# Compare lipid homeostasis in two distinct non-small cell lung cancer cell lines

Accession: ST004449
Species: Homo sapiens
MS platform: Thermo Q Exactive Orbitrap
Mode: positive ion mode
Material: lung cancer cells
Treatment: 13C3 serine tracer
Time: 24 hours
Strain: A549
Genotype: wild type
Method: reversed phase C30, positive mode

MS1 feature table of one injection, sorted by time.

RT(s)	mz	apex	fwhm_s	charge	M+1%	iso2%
1121	656.6176	4.1e5	8	-	-	-
1121	515.4127	2.3e5	8	-	-	-
1121	894.6345	2.0e5	20	-	-	-
1122	646.6320	2.9e5	12	-	-	-
1122	826.5727	2.3e5	12	1	77	52
1123	846.6543	3.3e5	29	-	-	-
1124	560.4709	4.8e5	12	1	40	-
1124	706.5743	4.1e5	9	1	45	52
1124	678.5436	3.5e5	9	-	-	-
1124	481.4037	2.1e5	5	-	-	-
1124	1070.9821	1.7e5	6	-	-	-
1125	421.3462	6.0e5	6	1	30	-
1125	732.5906	3.6e5	11	1	47	-
1125	683.4987	2.1e5	8	-	-	-
1125	540.5350	1.9e5	6	-	-	-
1126	1383.2081	7.0e5	10	1	64	-
1126	724.7290	2.6e5	33	-	-	-
1126	365.3200	2.2e5	7	-	-	-
1126	1033.8885	2.2e5	19	1	95	-
1126	536.5042	2.1e5	24	-	-	-
1126	712.7197	1.9e5	49	-	-	-
1126	680.5418	1.8e5	5	-	-	-
1126	786.2538	7.8e5	6	-	-	-
1126	434.2746	1.9e5	13	-	-	-
1127	787.2537	7.2e5	5	1	70	35
1127	578.5507	3.9e5	9	-	-	-
1127	1362.2344	3.0e5	16	1	82	-
1127	1427.2624	2.1e5	9	1	130	-
1128	1382.2046	6.3e5	11	-	-	-
1128	1070.9443	2.4e5	3	1	83	-
1128	644.6087	2.1e5	11	-	-	-
1128	814.7769	2.1e5	23	-	-	-
1128	651.6406	1.9e5	32	-	-	-
1128	384.2744	1.8e5	12	-	-	-
1129	1294.3653	5.8e5	6	1	112	97
1129	727.7135	5.7e5	36	-	-	-
1130	812.6170	6.9e5	10	1	50	-
1130	866.6406	2.3e5	10	-	-	-
1130	962.8937	2.3e5	7	-	-	-
1131	1322.3949	4.4e5	5	1	102	97
1131	961.8913	2.3e5	14	-	-	-
1132	763.6744	8.7e5	49	-	-	-
1132	861.5547	6.8e5	12	1	45	-
1132	800.6161	6.6e5	9	1	43	-
1132	739.5999	5.1e5	11	-	-	-
1132	758.5700	4.8e5	8	1	51	-
1132	790.5591	4.4e5	18	-	-	-
1132	1025.8866	4.0e5	9	-	-	-
1132	484.2698	3.0e5	9	-	-	-
1132	884.5729	2.7e5	10	1	62	82
1132	828.6097	2.6e5	7	-	-	-
1132	585.5347	2.4e5	14	-	-	-
1132	339.2890	2.3e5	8	-	-	-
1132	815.5527	2.1e5	13	-	-	-
1132	754.5354	2.1e5	7	-	-	-
1132	880.5367	2.1e5	7	-	-	-
1132	881.6600	1.9e5	40	-	-	-
1132	770.5692	8.9e5	7	1	61	45
1132	574.3160	8.5e5	14	-	-	-
1132	796.5824	6.0e5	9	1	42	35
1132	625.5790	5.8e5	6	-	-	-
1132	367.3356	5.3e5	6	-	-	-
1132	791.5611	4.5e5	8	1	52	-
1132	493.4589	4.0e5	6	-	-	-
1132	477.4641	3.8e5	4	-	-	-
1132	465.4281	3.2e5	4	-	-	-
1132	449.4328	2.9e5	4	-	-	-
1132	517.2561	2.8e5	8	-	-	-
1132	711.6392	2.3e5	12	-	-	-
1132	726.6119	2.1e5	25	-	-	-
1132	585.4485	2.0e5	5	-	-	-
1132	830.5221	1.9e5	4	-	-	-
1132	758.6032	1.9e5	8	-	-	-
1132	705.5906	1.7e5	9	-	-	-
1133	450.2845	3.7e5	9	-	-	-
1134	586.5410	6.9e5	5	-	-	-
1134	709.6119	4.5e5	9	-	-	-
1134	551.2406	3.5e5	11	-	-	-
1134	461.1935	2.7e5	9	-	-	-
1134	427.2092	2.6e5	10	-	-	-
1134	684.5417	2.1e5	13	-	-	-
1134	502.2923	1.9e5	6	-	-	-
1135	589.4800	5.0e5	4	-	-	-
1135	811.7038	4.8e5	34	-	-	-
1135	791.7350	4.0e5	15	-	-	-
1135	605.5498	3.7e5	11	1	62	-
1135	781.6927	1.7e5	21	-	-	-
1136	575.3200	2.8e5	11	-	-	-
1137	724.4886	2.6e5	8	-	-	-
1137	368.3886	2.5e5	61	-	-	-
1137	679.4314	2.1e5	9	-	-	-
1137	1032.9460	2.1e5	62	-	-	-
1138	812.7070	2.9e5	29	-	-	-
1138	799.7396	2.4e5	10	-	-	-
1138	814.7760	2.0e5	18	-	-	-
1138	705.6617	1.8e5	92	-	-	-
1138	721.7183	7.0e5	8	1	59	-
1138	698.2548	2.5e5	4	-	-	-
1138	584.5250	2.2e5	7	-	-	-
1139	893.5816	2.3e5	7	-	-	-
1139	610.5400	1.9e5	15	-	-	-
1139	1430.2816	1.8e5	7	-	-	-
1139	615.4947	1.7e5	6	-	-	-
1139	907.6885	1.7e5	15	-	-	-
1140	1384.2200	8.4e5	9	1	87	43
1140	1364.2525	3.3e5	9	1	116	-
1141	890.5801	5.7e5	9	1	66	69
1141	722.5956	3.2e5	15	-	-	-
1141	768.5876	2.2e5	13	-	-	-
1141	742.5730	1.8e5	13	-	-	-
1142	704.5595	5.6e5	11	1	54	-
1143	908.6516	7.0e5	15	1	51	36
1143	866.6035	3.1e5	10	-	-	-
1143	678.5440	2.7e5	11	-	-	-
1143	492.4046	2.0e5	56	-	-	-
1144	1258.5360	3.3e5	9	1	74	-
1144	906.6192	2.4e5	9	1	52	-
1144	772.6928	2.4e5	41	-	-	-
1145	904.6172	7.4e5	9	-	-	-
1145	880.6570	6.4e5	47	-	-	-
1145	862.5703	4.6e5	8	-	-	-
1145	534.4878	2.8e5	7	-	-	-
1145	579.5465	2.5e5	6	-	-	-
1145	796.5850	2.5e5	5	-	-	-
1145	772.6214	3.3e5	15	1	50	-
1145	506.4931	2.3e5	7	-	-	-
1146	632.6086	4.5e5	43	-	-	-
1146	886.6407	3.7e5	8	-	-	-
1146	1259.0365	3.4e5	8	-	-	-
1146	864.5736	2.9e5	7	1	57	-
1146	548.4266	2.0e5	9	-	-	-
1146	507.4966	2.0e5	4	-	-	-
1146	727.6349	1.9e5	7	-	-	-
1147	905.6203	2.6e5	9	-	-	-
1147	863.5729	2.5e5	8	-	-	-
1147	884.5537	2.1e5	4	-	-	-
1148	587.5511	8.2e5	53	-	-	-
1148	770.5693	5.4e5	8	1	63	-
1148	754.5744	4.5e5	5	1	68	-
1148	589.5664	3.1e5	38	-	-	-
1149	702.3207	9.0e5	5	1	34	-
1149	725.6886	7.6e5	9	-	-	-
1149	1369.3834	7.3e5	4	1	96	89
1149	725.3971	6.3e5	6	1	38	-
1149	739.7038	5.4e5	11	-	-	-
1149	1396.4139	4.8e5	5	1	130	-
1149	740.7044	4.5e5	8	-	-	-
1149	548.5402	2.7e5	4	-	-	-
1149	633.6124	2.4e5	23	-	-	-
1149	838.6081	2.2e5	13	-	-	-
1149	565.0831	2.2e5	17	-	-	-
1149	408.2857	2.1e5	16	-	-	-
1149	566.5509	2.0e5	7	-	-	-
1150	1368.3834	4.9e5	5	-	-	-
1150	718.2951	3.5e5	5	-	-	-
1150	609.5931	2.2e5	21	-	-	-
1151	372.0575	1.7e5	15	-	-	-
1151	818.5445	3.9e5	7	1	40	-
1151	886.2203	2.4e5	12	-	-	-
1151	268.2998	2.1e5	5	-	-	-
1152	664.5858	1.8e5	7	-	-	-
1153	796.5613	7.1e5	8	1	52	39
1153	835.6270	4.2e5	6	1	63	-
1153	812.5915	3.7e5	13	1	64	-
1153	339.2891	2.7e5	11	-	-	-
1153	663.5807	2.5e5	10	-	-	-
1153	761.6441	2.5e5	9	-	-	-
1153	740.5761	2.4e5	15	-	-	-
1153	726.6114	2.4e5	11	-	-	-
1153	454.2929	2.1e5	12	-	-	-
1153	437.3454	2.1e5	18	-	-	-
1153	358.3101	2.1e5	9	-	-	-
1153	478.3882	1.9e5	37	-	-	-
1153	751.6319	1.9e5	17	-	-	-
1153	785.6532	1.8e5	9	-	-	-
1154	385.3463	5.1e5	7	-	-	-
1154	784.5827	5.0e5	12	1	73	-
1155	786.5198	4.4e5	5	-	-	-
1156	502.2930	8.0e5	8	1	30	-
1156	846.5781	6.0e5	9	1	74	41
1156	905.6894	5.1e5	9	1	46	-
1156	605.5500	5.1e5	9	1	48	-
1156	868.5588	2.5e5	9	-	-	-
1156	355.2884	2.3e5	13	-	-	-
1156	940.5959	2.1e5	18	-	-	-
1157	811.6687	4.2e5	10	-	-	-
1157	759.6372	3.6e5	13	-	-	-
1157	507.4970	2.9e5	6	-	-	-
1157	790.5315	4.8e5	9	1	41	45
1157	506.4934	3.9e5	6	-	-	-
1157	787.5232	2.2e5	9	-	-	-
1157	762.5226	2.0e5	15	-	-	-
1158	861.2724	2.7e5	5	-	-	-
1158	616.4625	1.7e5	39	-	-	-
1159	907.6906	4.1e5	9	1	70	-
1159	860.2746	2.8e5	5	-	-	-
1159	812.6724	2.5e5	8	-	-	-
1159	862.2707	2.3e5	4	-	-	-
1160	822.5776	2.5e5	9	-	-	-
1160	1267.1340	2.0e5	14	-	-	-
